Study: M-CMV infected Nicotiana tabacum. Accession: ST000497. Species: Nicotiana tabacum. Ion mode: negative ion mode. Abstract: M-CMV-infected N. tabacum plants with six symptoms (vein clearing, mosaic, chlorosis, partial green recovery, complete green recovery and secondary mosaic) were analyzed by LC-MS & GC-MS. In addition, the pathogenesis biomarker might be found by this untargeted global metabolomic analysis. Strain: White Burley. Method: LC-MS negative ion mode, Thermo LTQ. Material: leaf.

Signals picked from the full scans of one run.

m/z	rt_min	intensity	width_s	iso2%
786.4	5.84	2.0e3	8	-
933.7	5.84	1.8e3	6	-
599.5	5.85	6.5e3	2	-
420.0	5.85	6.5e3	4	-
341.5	5.85	5.8e3	3	-
685.4	5.85	5.8e3	3	-
787.7	5.85	4.4e3	7	-
829.2	5.85	3.3e3	3	-
766.1	5.85	3.2e3	4	-
883.5	5.85	2.7e3	3	-
367.5	5.85	2.3e3	6	-
951.9	5.85	1.5e3	3	-
385.1	5.86	6.4e3	3	-
781.4	5.86	5.9e3	4	-
804.1	5.86	5.6e3	4	-
778.6	5.86	5.6e3	27	-
806.4	5.86	4.6e3	7	-
769.5	5.86	4.1e3	4	-
153.1	5.86	3.4e3	3	-
836.9	5.86	3.4e3	4	-
421.4	5.86	2.1e3	11	-
585.8	5.86	1.5e3	2	-
972.7	5.86	1.4e3	4	-
704.4	5.86	7.0e3	7	-
705.5	5.86	6.3e3	5	-
369.4	5.86	5.1e3	3	-
449.4	5.86	5.0e3	4	-
151.2	5.86	4.5e3	7	-
916.3	5.86	4.3e3	2	-
595.6	5.86	4.0e3	7	-
565.5	5.86	3.4e3	2	-
975.4	5.86	3.3e3	2	-
684.3	5.86	3.1e3	2	-
841.7	5.86	3.0e3	13	-
455.1	5.86	2.4e3	3	-
824.5	5.86	2.1e3	6	-
271.4	5.86	1.9e3	11	-
618.9	5.86	1.4e3	5	-
667.6	5.87	6.6e3	7	-
912.0	5.87	5.3e3	5	-
775.6	5.87	5.3e3	10	-
642.2	5.87	3.9e3	3	-
573.5	5.87	2.0e3	6	-
897.6	5.87	1.8e3	3	-
267.4	5.87	1.8e3	6	-
990.2	5.87	1.6e3	2	-
150.1	5.87	1.4e3	3	-
783.3	5.88	5.1e3	3	-
867.5	5.88	3.0e3	3	-
877.7	5.88	1.8e3	10	-
957.4	5.88	1.6e3	3	-
174.2	5.88	1.1e3	3	-
374.6	5.88	6.8e3	1	-
788.6	5.88	6.2e3	5	-
485.4	5.88	4.9e3	6	-
856.0	5.88	3.6e3	2	-
563.7	5.88	2.2e3	20	-
491.4	5.88	1.4e3	3	-
120.0	5.88	8.6e2	4	-
682.8	5.89	5.7e3	21	-
804.9	5.89	5.1e3	5	-
665.7	5.89	3.9e3	4	-
499.6	5.89	3.5e3	2	-
856.7	5.89	3.5e3	6	-
828.0	5.89	3.4e3	3	-
515.5	5.89	3.1e3	6	-
819.5	5.89	2.8e3	8	-
810.4	5.89	2.5e3	4	-
734.8	5.89	1.9e3	8	-
323.4	5.89	1.6e3	5	-
188.2	5.89	1.3e3	4	-
881.7	5.89	1.1e3	4	-
544.5	5.89	1.1e3	4	-
413.3	5.90	4.4e3	2	-
270.5	5.90	3.3e3	3	-
871.2	5.90	2.9e3	3	-
611.4	5.90	2.4e3	10	-
226.3	5.90	1.7e3	2	-
545.6	5.90	1.7e3	3	-
251.3	5.90	1.6e3	13	-
506.5	5.90	1.5e3	4	-
652.0	5.90	1.1e3	3	-
475.5	5.91	6.7e3	20	-
750.8	5.91	3.7e3	4	-
381.6	5.91	3.7e3	3	-
591.7	5.91	2.9e3	5	-
735.7	5.91	2.4e3	3	-
425.6	5.91	2.1e3	3	-
435.5	5.91	2.0e3	4	-
757.4	5.91	1.9e3	5	-
170.2	5.91	1.8e3	4	-
854.6	5.91	1.7e3	3	-
892.8	5.91	1.3e3	7	-
313.5	5.91	1.2e3	8	-
96.1	5.91	8.9e2	3	-
269.4	5.91	5.8e3	4	-
443.5	5.91	5.4e3	2	-
661.9	5.91	4.5e3	6	-
767.4	5.91	3.9e3	7	-
639.3	5.91	3.2e3	5	-
388.8	5.91	3.2e3	8	-
951.6	5.91	2.2e3	3	-
250.3	5.91	1.9e3	5	-
535.6	5.91	1.9e3	4	-
338.6	5.91	1.6e3	4	-
580.5	5.91	1.5e3	6	-
932.5	5.91	1.3e3	8	-
84.9	5.91	1.0e3	4	-
557.3	5.92	6.0e3	2	-
409.5	5.92	4.7e3	3	-
937.2	5.92	4.3e3	4	-
305.4	5.92	1.8e3	10	-
657.7	5.92	1.6e3	3	-
294.4	5.92	1.5e3	22	-
807.6	5.93	4.1e3	8	-
837.1	5.93	2.7e3	5	-
905.0	5.93	2.2e3	5	-
493.5	5.93	2.0e3	12	-
412.6	5.93	2.0e3	3	-
257.3	5.93	1.6e3	9	-
391.5	5.93	1.6e3	7	-
604.6	5.93	1.5e3	5	-
891.8	5.93	1.4e3	5	-
329.2	5.93	7.2e3	6	-
737.7	5.93	5.9e3	4	-
856.5	5.93	4.2e3	4	-
820.7	5.93	3.0e3	3	-
415.3	5.93	2.2e3	4	-
438.6	5.93	1.9e3	11	-
954.7	5.93	1.8e3	5	-
923.1	5.93	1.7e3	5	-
235.2	5.93	1.3e3	22	-
132.1	5.93	1.3e3	7	-
736.7	5.94	6.9e3	3	-
494.5	5.94	4.7e3	3	-
439.5	5.94	3.4e3	2	-
822.6	5.94	3.3e3	8	-
134.1	5.94	3.3e3	7	-
679.7	5.94	3.1e3	4	-
755.6	5.94	2.1e3	6	-
469.5	5.94	1.6e3	3	-
631.2	5.94	1.5e3	6	-
825.7	5.94	1.2e3	5	-
504.8	5.94	1.2e3	4	-
990.0	5.94	1.2e3	3	-
583.7	5.94	1.2e3	4	-
672.6	5.95	4.8e3	9	-
495.5	5.95	3.8e3	6	-
811.7	5.95	3.5e3	8	-
865.5	5.95	3.1e3	10	-
867.7	5.95	2.9e3	4	-
955.5	5.95	2.7e3	7	-
118.0	5.95	1.3e3	6	-
776.8	5.96	2.9e3	6	-
316.8	5.96	2.6e3	6	-
639.8	5.96	2.4e3	4	-
945.9	5.96	1.2e3	3	-
713.7	5.96	8.8e2	4	-
491.3	5.96	4.4e3	3	-
384.5	5.96	4.2e3	3	-
836.4	5.96	3.6e3	11	-
670.6	5.96	2.9e3	5	-
884.3	5.96	2.5e3	5	-
813.6	5.96	1.8e3	4	-
700.6	5.96	1.8e3	6	-
650.4	5.96	1.2e3	5	-
628.8	5.96	1.1e3	10	-
830.9	5.97	5.7e3	8	-
598.8	5.97	5.1e3	3	-
581.6	5.97	3.5e3	3	-
765.5	5.97	3.1e3	8	-
697.6	5.97	2.9e3	10	-
111.0	5.97	2.3e3	3	-
931.7	5.97	2.1e3	8	-
369.3	5.97	2.0e3	10	-
609.6	5.97	1.6e3	7	-
148.2	5.97	1.5e3	4	-
249.3	5.97	1.5e3	18	-
174.1	5.97	1.3e3	18	-
928.3	5.97	1.2e3	4	-
320.6	5.97	1.1e3	6	-
539.6	5.97	7.7e2	3	-
872.7	5.98	6.6e3	4	-
595.5	5.98	4.3e3	7	-
967.5	5.98	4.0e3	12	-
816.8	5.98	2.9e3	7	-
827.7	5.98	1.8e3	9	-
523.6	5.98	1.7e3	11	-
879.5	5.98	1.6e3	3	-
198.2	5.98	1.6e3	9	-
785.7	5.98	8.1e2	2	-
552.5	5.99	3.7e3	2	-
708.9	5.99	3.5e3	2	-
562.7	5.99	3.1e3	12	-
898.7	5.99	2.2e3	5	-
657.6	5.99	2.0e3	5	-
205.2	5.99	1.8e3	21	-
141.0	5.99	1.7e3	7	-
954.2	5.99	1.5e3	5	-
812.7	5.99	1.5e3	9	-
85.0	5.99	1.5e3	9	-
361.5	5.99	1.4e3	14	-
740.8	5.99	1.3e3	6	-
453.6	5.99	1.3e3	4	-
128.1	5.99	1.3e3	3	-
618.9	5.99	1.1e3	6	-
337.5	5.99	7.5e2	5	-
501.5	6.00	4.4e3	8	-
241.4	6.00	3.6e3	3	-
576.6	6.00	3.1e3	6	-
569.6	6.00	2.5e3	2	-
942.8	6.00	2.2e3	3	-
597.5	6.00	2.0e3	8	-
828.9	6.00	1.7e3	6	-
168.2	6.00	1.7e3	3	-
722.6	6.00	1.5e3	11	-
215.2	6.00	1.5e3	8	-
653.7	6.00	4.3e3	4	-
809.7	6.00	3.1e3	9	-
636.4	6.00	2.8e3	5	-
769.6	6.00	1.8e3	4	-
853.9	6.00	1.7e3	5	-
351.2	6.00	1.6e3	5	-
648.9	6.00	1.3e3	8	-
200.2	6.00	9.4e2	6	-
409.6	6.01	4.7e3	4	-
395.8	6.01	4.1e3	5	-
575.5	6.01	3.9e3	8	-
172.4	6.01	3.0e3	3	-
607.3	6.01	2.1e3	10	-
653.1	6.01	2.0e3	10	-
635.2	6.01	1.9e3	13	-
88.1	6.01	1.7e3	10	-
474.5	6.01	1.7e3	7	-
895.5	6.01	1.5e3	5	-
286.6	6.01	1.2e3	5	-
431.5	6.02	4.8e3	2	-
929.5	6.02	3.1e3	7	-
567.6	6.02	1.9e3	5	-
502.5	6.02	1.7e3	8	-
120.1	6.02	1.7e3	6	-
508.6	6.02	1.4e3	4	-
479.7	6.02	1.3e3	5	-
478.6	6.02	1.2e3	10	-
771.6	6.02	1.2e3	9	-
390.3	6.02	1.1e3	5	-
189.1	6.02	1.1e3	4	-
570.6	6.02	1.0e3	5	-
277.4	6.03	5.6e3	13	-
654.8	6.03	4.8e3	18	-
884.9	6.03	4.4e3	2	-
371.4	6.03	3.5e3	3	-
753.3	6.03	3.0e3	4	-
226.3	6.03	1.9e3	17	-
625.3	6.03	1.6e3	6	-
640.6	6.03	1.3e3	3	-
455.4	6.03	1.1e3	3	-
603.4	6.03	7.7e2	3	-
955.1	6.03	5.3e3	4	-
407.6	6.03	4.2e3	3	-
754.7	6.03	1.9e3	10	-
90.1	6.03	1.9e3	3	-
866.8	6.03	1.8e3	2	-
465.5	6.03	1.7e3	3	-
943.1	6.03	1.5e3	6	-
349.6	6.04	4.7e3	2	-
397.5	6.04	4.4e3	2	-
106.2	6.04	3.9e3	6	-
708.9	6.04	3.1e3	5	-
824.8	6.04	2.7e3	7	-
928.9	6.04	2.6e3	5	-
395.3	6.04	2.6e3	5	-
924.4	6.04	2.1e3	5	-
917.7	6.04	1.6e3	9	-
926.5	6.04	1.4e3	4	-
214.3	6.04	1.2e3	10	-
228.3	6.04	1.2e3	4	-
303.4	6.04	8.5e2	8	-
710.6	6.05	5.1e3	8	-
983.3	6.05	1.5e3	5	-
951.5	6.05	1.2e3	7	-
984.9	6.05	1.0e3	10	-
677.1	6.05	7.4e2	3	-
298.5	6.06	4.0e3	2	-
341.4	6.06	2.8e3	3	-
462.6	6.06	1.8e3	5	-
799.4	6.06	1.7e3	12	-
342.4	6.06	1.4e3	3	-
201.3	6.06	1.2e3	3	-
259.3	6.06	7.5e2	7	-
637.4	6.06	6.8e3	5	-
864.3	6.06	4.9e3	15	-
356.3	6.06	4.8e3	5	-
393.4	6.06	4.3e3	2	-
411.5	6.06	4.2e3	4	-
873.0	6.06	3.8e3	2	-
415.5	6.06	3.7e3	3	-
825.8	6.06	2.4e3	9	-
643.9	6.06	1.7e3	4	-
326.5	6.06	1.3e3	7	-
655.7	6.07	5.8e3	6	-
138.0	6.07	3.8e3	46	-
968.5	6.07	3.0e3	10	-
611.1	6.07	2.5e3	2	-
931.7	6.07	2.1e3	7	-
969.4	6.07	1.9e3	4	-
919.6	6.07	1.5e3	6	-
195.2	6.07	1.3e3	4	-
649.8	6.07	1.1e3	2	-
382.7	6.07	1.1e3	6	-
593.7	6.08	3.6e3	12	-
757.5	6.08	2.7e3	5	-
699.7	6.08	2.7e3	11	-
936.5	6.08	2.7e3	4	-
953.4	6.08	1.8e3	6	-
441.3	6.08	1.8e3	4	-
956.4	6.08	1.6e3	3	-
965.8	6.08	1.5e3	10	-
368.5	6.08	1.4e3	7	-
635.9	6.08	1.4e3	4	-
812.8	6.08	1.3e3	3	-
139.1	6.08	1.3e3	6	-
769.0	6.08	1.3e3	4	-
189.2	6.08	1.2e3	8	-
352.5	6.09	4.6e3	3	-
763.5	6.09	2.7e3	4	-
353.6	6.09	2.3e3	5	-
397.2	6.09	2.1e3	4	-
413.4	6.09	1.8e3	3	-
555.5	6.09	1.7e3	8	-
585.6	6.09	1.4e3	4	-
132.2	6.09	1.2e3	3	-
676.9	6.09	1.1e3	3	-
126.1	6.09	7.6e2	3	-
172.4	6.09	4.0e3	3	-
664.8	6.09	3.5e3	13	-
624.7	6.09	2.3e3	4	-
429.2	6.09	2.0e3	8	-
645.0	6.09	1.9e3	3	-
606.8	6.09	1.9e3	13	-
385.4	6.09	1.5e3	3	-
878.8	6.09	1.5e3	8	-
578.5	6.09	1.5e3	4	-
452.7	6.09	1.4e3	4	-
536.7	6.09	1.3e3	3	-
904.6	6.10	5.1e3	1	-
623.6	6.10	3.5e3	4	-
396.4	6.10	2.6e3	5	-
870.6	6.10	2.1e3	3	-
705.7	6.10	1.8e3	8	-
656.7	6.10	1.7e3	14	-
650.8	6.10	1.7e3	1	-
535.9	6.10	1.6e3	8	-
594.6	6.10	1.5e3	6	-
677.9	6.10	1.3e3	4	-
921.5	6.10	1.2e3	4	-
267.4	6.10	1.1e3	5	-
449.6	6.10	1.0e3	6	-
882.7	6.10	1.0e3	4	-
606.2	6.10	8.8e2	5	-
723.6	6.11	5.8e3	11	-
409.4	6.11	5.6e3	3	-
803.7	6.11	2.8e3	10	-
505.5	6.11	2.7e3	5	-
856.9	6.11	2.1e3	3	-
577.6	6.11	2.1e3	13	-
930.8	6.11	1.9e3	4	-
925.7	6.11	1.8e3	6	-
687.7	6.11	1.2e3	8	-
231.2	6.11	8.2e2	4	-
834.6	6.12	6.7e3	12	-
911.4	6.12	4.9e3	7	-
282.5	6.12	4.3e3	9	-
701.1	6.12	2.0e3	5	-
191.0	6.12	1.5e3	3	-
443.3	6.12	1.4e3	10	-
539.6	6.12	1.3e3	2	-
571.5	6.12	1.1e3	5	-
188.3	6.12	9.2e2	4	-
367.5	6.12	4.3e3	3	-
735.6	6.12	4.2e3	10	-
471.5	6.12	3.2e3	3	-
940.5	6.12	2.9e3	7	-
876.9	6.12	2.8e3	5	-
225.1	6.12	2.5e3	3	-
567.4	6.12	1.8e3	3	-
643.4	6.12	1.8e3	3	-
182.1	6.12	1.5e3	36	-
389.4	6.12	1.5e3	3	-
826.6	6.12	1.2e3	7	-
549.4	6.12	1.1e3	7	-
620.1	6.12	1.1e3	4	-
251.3	6.12	9.4e2	3	-
371.5	6.13	5.2e3	3	-
838.0	6.13	2.5e3	4	-
474.7	6.13	1.9e3	8	-
764.7	6.13	1.2e3	6	-
897.3	6.13	1.1e3	3	-
364.7	6.13	1.0e3	3	-
200.2	6.13	9.9e2	5	-
